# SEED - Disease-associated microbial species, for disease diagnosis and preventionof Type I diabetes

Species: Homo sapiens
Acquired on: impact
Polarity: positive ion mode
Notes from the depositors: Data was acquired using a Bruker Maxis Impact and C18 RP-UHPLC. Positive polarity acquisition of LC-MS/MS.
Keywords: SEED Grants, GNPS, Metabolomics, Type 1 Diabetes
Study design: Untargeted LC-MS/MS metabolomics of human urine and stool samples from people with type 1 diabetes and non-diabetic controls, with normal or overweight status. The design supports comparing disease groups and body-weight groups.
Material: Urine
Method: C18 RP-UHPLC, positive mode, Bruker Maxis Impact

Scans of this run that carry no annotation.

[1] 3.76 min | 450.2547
450.2550 : 100, 447.2460 : 30, 137.0632 : 21, 447.7489 : 17, 327.1305 : 16, 448.3121 : 12, 120.0832 : 12, 180.1069 : 12, 448.2434 : 11, 448.3445 : 11

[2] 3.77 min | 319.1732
148.0794 : 100, 194.0864 : 71, 166.0906 : 64, 134.0632 : 24, 176.0748 : 15, 149.0843 : 15, 135.0705 : 8, 195.0902 : 7, 124.0783 : 7, 106.0671 : 7

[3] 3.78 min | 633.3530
633.3535 : 100, 630.3450 : 45, 630.8463 : 27, 631.3488 : 14, 133.0894 : 7, 319.1732 : 6, 181.0545 : 6, 89.0618 : 5, 166.0904 : 5, 301.1634 : 5

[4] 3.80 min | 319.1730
148.0795 : 100, 194.0864 : 67, 166.0907 : 59, 134.0636 : 24, 176.0749 : 17, 258.1199 : 15, 149.0841 : 11, 135.0701 : 11, 106.0682 : 8, 216.1073 : 7

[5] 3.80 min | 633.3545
633.3538 : 100, 630.3455 : 42, 630.8466 : 24, 631.3475 : 12, 631.8481 : 4, 133.0891 : 3, 89.0623 : 3, 437.2467 : 2, 393.2189 : 2, 481.2728 : 2

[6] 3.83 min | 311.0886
156.0809 : 100, 156.0156 : 41, 108.0470 : 39, 92.0515 : 22, 311.0889 : 18, 245.1097 : 12, 154.0651 : 11, 155.0725 : 9, 173.0624 : 9, 218.0290 : 7

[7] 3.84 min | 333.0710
257.1353 : 100, 285.1304 : 46, 149.0636 : 35, 229.1394 : 26, 243.1187 : 20, 258.1381 : 10, 303.1427 : 10, 209.0737 : 8, 214.1281 : 8, 105.0368 : 7

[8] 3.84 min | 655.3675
655.3672 : 100, 652.3584 : 30, 652.8604 : 20, 653.3618 : 10, 133.0894 : 3, 653.8615 : 3, 437.2464 : 2, 89.0618 : 2, 481.2723 : 2, 393.2195 : 2

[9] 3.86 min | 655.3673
655.3676 : 100, 652.3582 : 26, 652.8604 : 17, 653.3607 : 8, 341.1564 : 6, 133.0892 : 4, 89.0619 : 3, 653.8643 : 3, 481.2714 : 2, 437.2465 : 2

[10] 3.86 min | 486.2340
345.1529 : 100, 349.1482 : 82, 168.0698 : 61, 138.0946 : 53, 182.0859 : 38, 289.1251 : 22, 346.1559 : 20, 350.1512 : 16, 304.1258 : 14, 124.0781 : 10

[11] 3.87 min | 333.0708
257.1348 : 100, 285.1306 : 65, 149.0637 : 40, 243.1192 : 30, 229.1380 : 24, 209.0750 : 21, 333.0710 : 15, 105.0355 : 14, 138.0952 : 10, 212.1114 : 9

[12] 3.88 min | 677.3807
677.3809 : 100, 674.3717 : 31, 674.8734 : 20, 675.3752 : 10, 133.0889 : 4, 675.8751 : 3, 481.2724 : 3, 89.0616 : 3, 437.2463 : 2, 393.2180 : 2

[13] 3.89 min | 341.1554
217.0764 : 100, 341.1551 : 57, 105.0360 : 21, 163.0799 : 20, 259.0909 : 10, 147.0695 : 9, 339.1870 : 9, 339.2211 : 8, 151.0802 : 8, 218.0796 : 8

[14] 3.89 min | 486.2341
345.1529 : 100, 349.1475 : 75, 168.0695 : 48, 138.0941 : 44, 484.3118 : 29, 182.0865 : 27, 346.1557 : 22, 289.1253 : 21, 359.2047 : 15, 180.1066 : 14

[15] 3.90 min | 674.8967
133.0893 : 100, 89.0618 : 65, 481.2724 : 48, 437.2460 : 46, 177.1165 : 44, 393.2187 : 40, 525.2992 : 36, 305.1652 : 35, 349.1914 : 32, 377.1483 : 26

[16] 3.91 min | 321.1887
150.0952 : 100, 108.0834 : 82, 168.1063 : 77, 136.0791 : 73, 178.0907 : 38, 126.0943 : 31, 196.1018 : 27, 148.0796 : 22, 83.0875 : 16, 166.0915 : 12

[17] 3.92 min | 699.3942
699.3943 : 100, 696.3855 : 31, 696.8880 : 22, 697.3878 : 11, 133.0892 : 5, 697.8922 : 4, 437.2457 : 3, 481.2719 : 3, 89.0615 : 3, 393.2189 : 3

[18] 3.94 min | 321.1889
150.0953 : 100, 108.0835 : 75, 136.0790 : 74, 168.1064 : 65, 178.0914 : 37, 126.0944 : 27, 196.1018 : 24, 83.0873 : 15, 233.1709 : 10, 151.0988 : 7

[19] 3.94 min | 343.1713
343.1716 : 100, 163.0796 : 47, 105.0360 : 40, 151.0791 : 24, 277.1037 : 13, 188.1693 : 12, 323.0822 : 10, 259.0921 : 9, 315.1784 : 9, 159.1210 : 9

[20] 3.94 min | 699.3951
699.3949 : 100, 696.3862 : 27, 696.8873 : 19, 697.3875 : 10, 133.0895 : 9, 89.0614 : 5, 481.2728 : 5, 437.2461 : 4, 525.2990 : 4, 393.2201 : 4

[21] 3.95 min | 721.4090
721.4083 : 100, 718.3997 : 27, 718.9007 : 21, 719.4016 : 10, 133.0890 : 5, 437.2458 : 4, 481.2730 : 4, 719.9064 : 3, 89.0619 : 3, 393.2199 : 3

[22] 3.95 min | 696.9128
133.0895 : 100, 89.0622 : 69, 177.1169 : 38, 481.2725 : 33, 437.2461 : 27, 367.2181 : 21, 525.3032 : 19, 351.2225 : 19, 393.2205 : 19, 349.1945 : 19

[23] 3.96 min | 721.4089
721.4092 : 100, 718.4008 : 27, 718.9016 : 19, 719.4031 : 9, 133.0892 : 6, 89.0618 : 4, 481.2735 : 4, 437.2469 : 4, 719.9037 : 4, 472.2195 : 3

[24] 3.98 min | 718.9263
133.0898 : 100, 89.0619 : 54, 472.2188 : 45, 177.1171 : 42, 481.2739 : 36, 437.2464 : 32, 525.2987 : 27, 393.2204 : 25, 305.1657 : 19, 349.1935 : 18

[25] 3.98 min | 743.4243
743.4224 : 100, 740.4144 : 26, 740.9152 : 21, 741.4150 : 11, 133.0896 : 7, 89.0622 : 4, 481.2733 : 4, 741.9172 : 4, 437.2462 : 3, 525.2999 : 3

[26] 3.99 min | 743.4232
743.4227 : 100, 740.4135 : 26, 740.9149 : 21, 741.4167 : 10, 133.0894 : 7, 481.2743 : 5, 89.0618 : 4, 525.2997 : 4, 437.2459 : 4, 393.2209 : 3

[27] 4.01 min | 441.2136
177.0595 : 100, 145.0322 : 32, 178.0628 : 13, 265.1617 : 10, 439.2417 : 8, 439.2759 : 8, 149.0634 : 5, 438.2658 : 4, 117.0360 : 4

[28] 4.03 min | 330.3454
330.3455 : 100, 328.3301 : 40, 149.0643 : 16, 174.1900 : 8, 202.2212 : 7, 105.0373 : 6, 125.1003 : 4, 172.1744 : 3, 200.2059 : 3, 184.2096 : 2

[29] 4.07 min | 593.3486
344.1816 : 100, 343.1748 : 100, 593.3483 : 37, 468.2614 : 24, 345.1853 : 22, 469.2678 : 20, 591.3329 : 16, 470.2725 : 6, 466.2458 : 5, 467.2527 : 5

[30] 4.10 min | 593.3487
343.1752 : 100, 344.1816 : 70, 470.2777 : 63, 345.1890 : 40, 593.3488 : 21, 591.3337 : 21, 471.2811 : 15, 468.2616 : 13, 469.2682 : 12, 346.1924 : 6

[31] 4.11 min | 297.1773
285.1674 : 100, 124.0798 : 62, 126.0947 : 44, 211.1282 : 40, 136.0800 : 31, 225.1453 : 26, 110.0632 : 25, 107.0518 : 22, 164.0732 : 22, 166.0905 : 22

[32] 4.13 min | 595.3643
470.2776 : 100, 595.3646 : 70, 345.1901 : 53, 471.2809 : 32, 344.1812 : 27, 343.1746 : 14, 346.1931 : 12, 593.3479 : 7, 472.2829 : 4, 468.2611 : 4

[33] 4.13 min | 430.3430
430.3430 : 100, 128.0746 : 11, 161.1371 : 3, 302.1583 : 2, 180.1057 : 2, 401.1483 : 2, 326.1670 : 1, 147.1210 : 1, 255.2199 : 1, 273.2311 : 1

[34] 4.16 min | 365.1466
363.1873 : 100, 365.1473 : 71, 249.1533 : 32, 349.2055 : 20, 81.0723 : 15, 238.1171 : 15, 347.1955 : 14, 170.1223 : 14, 161.1363 : 12, 180.1062 : 12

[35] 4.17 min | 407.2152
407.2161 : 100, 251.1325 : 90, 405.2028 : 35, 405.2342 : 30, 389.2045 : 16, 252.1369 : 15, 293.1438 : 15, 180.1060 : 12, 233.1212 : 10, 159.1228 : 7

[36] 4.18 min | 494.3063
414.3480 : 100, 396.3367 : 53, 415.3513 : 32, 494.3063 : 18, 397.3402 : 17, 416.3543 : 4

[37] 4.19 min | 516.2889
516.2891 : 100, 396.3368 : 21, 397.3400 : 7, 398.3423 : 1, 180.1080 : 1, 514.2886 : 1, 513.2814 : 1

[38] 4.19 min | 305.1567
290.2196 : 100, 180.1073 : 18, 262.2260 : 14, 190.9585 : 14, 179.1362 : 13, 154.9369 : 12, 172.9479 : 10, 136.9259 : 10, 122.0631 : 9, 136.0799 : 9

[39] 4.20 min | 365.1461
365.1469 : 100, 363.1894 : 84, 363.2216 : 37, 249.1534 : 32, 349.2085 : 26, 178.0888 : 21, 195.1046 : 20, 119.0886 : 20, 125.1005 : 20, 247.0920 : 16

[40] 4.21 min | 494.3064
414.3482 : 100, 396.3371 : 57, 415.3517 : 32, 397.3405 : 17, 494.3062 : 16, 416.3554 : 5

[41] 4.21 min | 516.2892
516.2892 : 100, 396.3371 : 26, 397.3405 : 8, 180.1085 : 4, 513.2858 : 3, 514.2734 : 2, 345.1631 : 2, 513.3309 : 2, 514.3512 : 2, 301.1635 : 2

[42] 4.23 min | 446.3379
428.3281 : 100, 429.3318 : 34, 430.3410 : 22, 128.0744 : 7, 271.2137 : 7, 161.1370 : 5, 431.3465 : 5, 446.3352 : 4, 100.0786 : 4

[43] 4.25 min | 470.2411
345.1545 : 100, 346.1569 : 23, 467.2737 : 10, 468.3177 : 5, 468.2765 : 5, 180.1073 : 4, 347.1603 : 3

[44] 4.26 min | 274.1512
189.0603 : 100, 161.0647 : 30, 147.0485 : 28, 123.0468 : 22, 274.1511 : 22, 143.0537 : 20, 133.0683 : 20, 115.0574 : 20, 171.0501 : 14, 190.0641 : 11

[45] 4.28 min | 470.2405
345.1546 : 100, 346.1580 : 24, 347.1683 : 16, 467.2749 : 9, 287.1468 : 9, 180.1069 : 6, 412.2360 : 6, 468.2784 : 4, 468.3218 : 4

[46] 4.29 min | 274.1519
189.0601 : 100, 123.0479 : 24, 161.0646 : 24, 147.0486 : 22, 274.1519 : 18, 115.0579 : 18, 171.0495 : 17, 133.0681 : 14, 143.0539 : 13, 152.1116 : 9

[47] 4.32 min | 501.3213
245.1719 : 100, 273.1681 : 58, 217.1768 : 52, 98.0986 : 25, 134.1006 : 22, 246.1756 : 19, 116.0745 : 15, 229.1605 : 13, 274.1718 : 13, 499.3045 : 11

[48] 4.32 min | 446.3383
428.3281 : 100, 429.3320 : 34, 128.0750 : 15, 309.0966 : 13, 430.3400 : 12, 444.3235 : 11, 273.2296 : 11, 156.1075 : 8, 161.1373 : 7, 327.1073 : 5

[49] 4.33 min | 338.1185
336.1960 : 100, 335.1931 : 28, 336.2618 : 21, 213.0468 : 10, 338.1166 : 10, 91.0555 : 8, 167.0740 : 8, 124.0806 : 7, 81.0739 : 7, 222.1423 : 7

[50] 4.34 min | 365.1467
365.1483 : 100, 363.2247 : 80, 363.1878 : 50, 180.1065 : 35, 349.2126 : 24, 263.0919 : 24, 335.1275 : 23, 257.1374 : 19, 135.0817 : 17, 161.1001 : 17

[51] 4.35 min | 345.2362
180.1058 : 100, 105.0369 : 98, 163.0805 : 79, 256.0569 : 60, 273.1914 : 42, 121.1048 : 41, 125.0992 : 38, 238.0471 : 37, 123.0846 : 33, 139.1153 : 32

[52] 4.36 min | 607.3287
180.1074 : 100, 303.1795 : 40, 301.1636 : 22, 371.1237 : 11, 181.1105 : 11, 304.1818 : 8, 317.1595 : 7, 607.3350 : 7, 484.2563 : 6, 315.1423 : 5

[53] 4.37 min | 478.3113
380.3420 : 100, 478.3123 : 37, 381.3454 : 34, 398.3527 : 33, 399.3567 : 10, 382.3498 : 4

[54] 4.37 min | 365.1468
365.1488 : 100, 363.1873 : 82, 363.2247 : 72, 349.2072 : 26, 335.1256 : 18, 133.1055 : 17, 209.1187 : 17, 180.1087 : 16, 147.0873 : 14, 351.1250 : 14

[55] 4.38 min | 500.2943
500.2940 : 100, 380.3420 : 58, 381.3455 : 19, 497.3264 : 7, 399.3557 : 6, 162.1181 : 4, 498.3246 : 4, 261.1168 : 3, 417.3695 : 3, 382.3524 : 2

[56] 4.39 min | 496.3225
380.3416 : 100, 496.3224 : 68, 398.3533 : 62, 493.2903 : 29, 416.3640 : 26, 399.3558 : 24, 261.1172 : 19, 381.3433 : 16, 494.2946 : 14, 353.1871 : 13

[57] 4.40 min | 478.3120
380.3422 : 100, 478.3122 : 34, 381.3456 : 32, 398.3534 : 32, 399.3569 : 10, 382.3506 : 5

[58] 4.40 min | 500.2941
500.2946 : 100, 380.3421 : 60, 381.3455 : 19, 261.1179 : 14, 162.1180 : 4, 498.3690 : 3, 382.3513 : 3, 180.1074 : 2

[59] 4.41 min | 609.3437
180.1075 : 100, 303.1791 : 35, 301.1635 : 22, 181.1113 : 12, 484.2564 : 8, 304.1828 : 7, 182.0865 : 6, 124.0794 : 5, 302.1666 : 5, 287.1475 : 4

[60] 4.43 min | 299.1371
107.0523 : 100, 133.0690 : 83, 145.0690 : 35, 105.0719 : 11, 263.1159 : 9, 159.0863 : 8, 245.1037 : 7, 108.0548 : 6, 248.0896 : 6, 79.0574 : 6

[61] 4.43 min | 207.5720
107.0521 : 100, 133.0689 : 33, 105.0377 : 23, 149.0642 : 19, 174.9892 : 19, 105.0729 : 14, 145.0699 : 14, 184.9753 : 14, 84.9640 : 10, 156.9791 : 9

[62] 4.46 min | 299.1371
107.0522 : 100, 133.0690 : 82, 145.0692 : 38, 105.0731 : 13, 245.1038 : 9, 121.0687 : 8, 159.0872 : 8, 263.1158 : 7, 134.0723 : 6, 235.1184 : 5

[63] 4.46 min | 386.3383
386.3383 : 100, 216.2027 : 11, 351.0976 : 4, 369.1077 : 3, 337.0804 : 1, 217.2081 : 1, 198.1918 : 1, 214.1861 : 1, 133.0686 : 1, 352.1023 : 1

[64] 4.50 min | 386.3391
367.1891 : 100, 386.3383 : 60, 180.1065 : 29, 349.1778 : 27, 119.0887 : 26, 368.1953 : 25, 157.1043 : 22, 149.1015 : 20, 137.1004 : 19, 107.0882 : 18

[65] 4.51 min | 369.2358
369.2364 : 100, 367.2206 : 50, 353.2007 : 15, 216.2025 : 12, 200.2084 : 5, 202.2228 : 5, 133.1044 : 4, 145.1051 : 4, 107.0523 : 4, 157.1064 : 4

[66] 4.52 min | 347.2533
293.2200 : 100, 180.1082 : 73, 275.2086 : 44, 109.1045 : 26, 258.0728 : 26, 133.1054 : 22, 121.1040 : 20, 95.0887 : 18, 81.0728 : 17, 256.0555 : 16

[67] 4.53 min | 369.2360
369.2362 : 100, 367.2207 : 51, 216.2026 : 17, 200.2072 : 16, 353.2025 : 13, 107.0514 : 6, 351.2157 : 4, 180.1063 : 4, 198.1923 : 4, 95.0889 : 4

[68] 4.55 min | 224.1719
134.1009 : 100, 107.0890 : 12, 93.0724 : 11, 117.0710 : 10, 119.0747 : 9, 135.1046 : 7, 145.0946 : 6, 206.1593 : 5, 118.0695 : 5, 105.0735 : 5

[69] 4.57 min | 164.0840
105.0378 : 100, 95.0518 : 25, 77.0413 : 24, 106.0409 : 11

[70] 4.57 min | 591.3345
466.2481 : 100, 464.2324 : 34, 467.2515 : 32, 465.2388 : 28, 591.3353 : 28, 299.1487 : 25, 589.3203 : 13, 468.2561 : 6, 406.2246 : 6, 421.2487 : 6

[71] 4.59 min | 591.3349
466.2482 : 100, 464.2329 : 44, 465.2394 : 39, 467.2516 : 31, 591.3361 : 29, 299.1491 : 25, 589.3204 : 16, 421.2501 : 9, 406.2253 : 8, 348.2186 : 8

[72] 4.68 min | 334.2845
334.2853 : 100, 242.2195 : 97, 91.0570 : 63, 149.0646 : 60, 105.0371 : 21, 243.2223 : 15, 119.0885 : 5, 150.0690 : 5, 92.0601 : 4, 95.0878 : 4

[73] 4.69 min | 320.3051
320.3048 : 100, 228.2401 : 86, 91.0570 : 73, 229.2439 : 14, 215.0309 : 5, 92.0613 : 5, 249.1953 : 4, 95.0891 : 4, 124.0780 : 4, 149.1011 : 4

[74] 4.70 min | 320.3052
320.3063 : 100, 228.2397 : 87, 91.0567 : 74, 229.2442 : 9, 92.0629 : 4, 109.1045 : 4, 210.2266 : 4, 121.1054 : 3, 137.1015 : 3, 215.0284 : 3

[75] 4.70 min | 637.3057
637.3065 : 100, 345.1556 : 65, 417.1780 : 22, 347.1355 : 22, 415.1627 : 20, 346.1594 : 17, 221.1357 : 13, 429.1794 : 12, 635.3928 : 10, 301.1639 : 9

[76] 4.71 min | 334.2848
149.0650 : 100, 105.0365 : 27, 334.2857 : 16, 91.0565 : 15, 242.2187 : 14, 150.0674 : 10, 332.2680 : 5, 247.0947 : 5, 121.1048 : 5, 148.0819 : 4

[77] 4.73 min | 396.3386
396.3393 : 100, 377.2917 : 2, 151.0807 : 2, 359.2814 : 2, 330.2520 : 1, 131.0890 : 1, 360.2679 : 1, 157.1076 : 1, 81.0735 : 1, 394.2439 : 1

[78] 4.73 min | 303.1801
243.1586 : 100, 303.1799 : 32, 230.1493 : 19, 244.1614 : 18, 301.3037 : 15, 180.1078 : 14, 229.1432 : 13, 215.1246 : 13, 166.0910 : 13, 148.0810 : 10

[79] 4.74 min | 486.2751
486.2751 : 100, 359.1721 : 85, 361.1873 : 81, 345.1568 : 34, 346.1634 : 30, 362.1897 : 22, 360.1774 : 19, 180.1080 : 18, 182.0880 : 17, 444.3637 : 15

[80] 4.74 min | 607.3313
301.1652 : 100, 180.1084 : 62, 166.0921 : 53, 168.1082 : 29, 293.1955 : 28, 303.1797 : 25, 299.1487 : 25, 148.0811 : 20, 480.2287 : 19, 305.1602 : 19

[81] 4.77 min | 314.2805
149.0647 : 100, 128.1477 : 79, 105.0368 : 45, 296.2688 : 13, 150.0691 : 11, 168.1434 : 9, 314.2797 : 9, 278.2563 : 8, 95.0877 : 8, 312.2076 : 8

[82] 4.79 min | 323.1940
323.1951 : 100, 301.1647 : 23, 321.1822 : 19, 180.1090 : 19, 119.0905 : 18, 145.1073 : 17, 149.0622 : 16, 147.1205 : 14, 105.0742 : 13, 105.0367 : 11

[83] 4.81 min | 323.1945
323.1945 : 100, 197.0185 : 15, 301.1675 : 13, 321.1750 : 11, 149.0997 : 10, 147.1232 : 10, 119.0894 : 10, 215.0256 : 10, 133.1065 : 9, 95.0880 : 8

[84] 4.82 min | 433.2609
227.1357 : 100, 245.1477 : 57, 125.1005 : 54, 189.1188 : 38, 171.1079 : 28, 415.2480 : 18, 431.2548 : 17, 97.1044 : 16, 228.1388 : 14, 107.0890 : 11

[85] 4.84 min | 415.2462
230.1291 : 100, 242.1304 : 66, 288.1356 : 57, 412.3332 : 41, 132.0158 : 26, 413.3381 : 24, 415.2418 : 23, 125.1004 : 22, 184.1225 : 19, 300.1355 : 19

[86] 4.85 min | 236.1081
227.0676 : 100, 189.0494 : 63, 171.0385 : 38, 105.0386 : 31, 201.0497 : 29, 209.0555 : 27, 149.0178 : 17, 193.0473 : 15, 207.0613 : 15, 183.0389 : 13

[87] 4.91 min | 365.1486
132.0163 : 100, 365.1479 : 39, 363.2261 : 38, 308.1773 : 34, 322.1953 : 26, 348.3012 : 21, 283.1067 : 21, 119.0888 : 20, 133.1051 : 18, 262.1734 : 17

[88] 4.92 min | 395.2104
289.1647 : 100, 229.1419 : 47, 107.0525 : 32, 290.1678 : 19, 393.2374 : 17, 393.2749 : 11, 230.1448 : 10, 271.1519 : 8, 395.2123 : 6, 152.0759 : 6

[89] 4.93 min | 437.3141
437.3150 : 100, 141.0709 : 58, 123.0594 : 51, 435.2861 : 41, 419.3044 : 11, 121.1054 : 5, 139.1158 : 5, 124.0622 : 5, 142.0733 : 4, 434.2704 : 4

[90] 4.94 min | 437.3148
437.3150 : 100, 123.0596 : 59, 141.0708 : 54, 435.2853 : 49, 435.2523 : 23, 419.3037 : 12, 121.1062 : 7, 124.0630 : 6, 139.1164 : 6, 143.0882 : 4

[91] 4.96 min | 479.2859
477.2984 : 100, 418.2737 : 29, 255.1058 : 25, 123.0591 : 24, 295.0694 : 21, 476.2863 : 20, 249.1171 : 16, 476.3503 : 16, 277.1525 : 15, 147.1225 : 15

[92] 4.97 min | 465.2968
463.2821 : 100, 465.2962 : 78, 225.1168 : 17, 133.1056 : 12, 261.1573 : 12, 462.2738 : 12, 263.1711 : 10, 105.0737 : 8, 249.1570 : 8, 147.1220 : 7

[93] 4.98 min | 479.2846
477.2985 : 100, 479.2782 : 44, 295.0677 : 33, 418.2734 : 32, 123.0590 : 19, 255.1058 : 18, 476.2843 : 15, 180.1094 : 13, 277.1526 : 13, 476.3426 : 13

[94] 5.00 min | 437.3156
437.3162 : 100, 141.0710 : 64, 123.0594 : 62, 435.2867 : 23, 419.3052 : 12, 125.0999 : 6, 124.0623 : 5, 142.0738 : 5, 97.1042 : 4, 420.3099 : 3

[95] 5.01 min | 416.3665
416.3671 : 100, 273.2311 : 19, 161.1375 : 18, 398.3566 : 15, 414.3502 : 12, 255.2199 : 9, 230.1287 : 8, 295.1535 : 7, 159.1236 : 6, 147.1218 : 6

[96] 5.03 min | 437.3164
437.3165 : 100, 123.0597 : 76, 141.0709 : 61, 435.2867 : 59, 419.3048 : 12, 125.1000 : 8, 124.0630 : 6, 97.1045 : 5, 142.0738 : 4, 81.0479 : 4

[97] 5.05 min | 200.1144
109.0561 : 100, 200.1143 : 28, 108.0479 : 16, 106.0689 : 15, 107.0759 : 12, 185.0912 : 7, 176.9891 : 5, 174.9902 : 5, 110.0601 : 4, 80.0545 : 4

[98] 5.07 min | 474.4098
474.4102 : 100, 471.3407 : 47, 472.3508 : 43, 135.1209 : 38, 161.1378 : 28, 159.1225 : 27, 121.1059 : 27, 109.1045 : 27, 133.1060 : 24, 261.1208 : 24

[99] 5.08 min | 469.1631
469.1635 : 100, 452.3320 : 8, 233.0877 : 3, 453.3350 : 2, 277.0788 : 2, 467.2751 : 2, 381.1085 : 2, 467.3089 : 2, 129.0574 : 1, 466.3001 : 1

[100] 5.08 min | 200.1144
109.0562 : 100, 200.1142 : 36, 108.0484 : 20, 106.0686 : 17, 107.0764 : 15, 185.0908 : 9, 174.9922 : 5, 176.9872 : 5, 110.0589 : 4, 80.0530 : 4
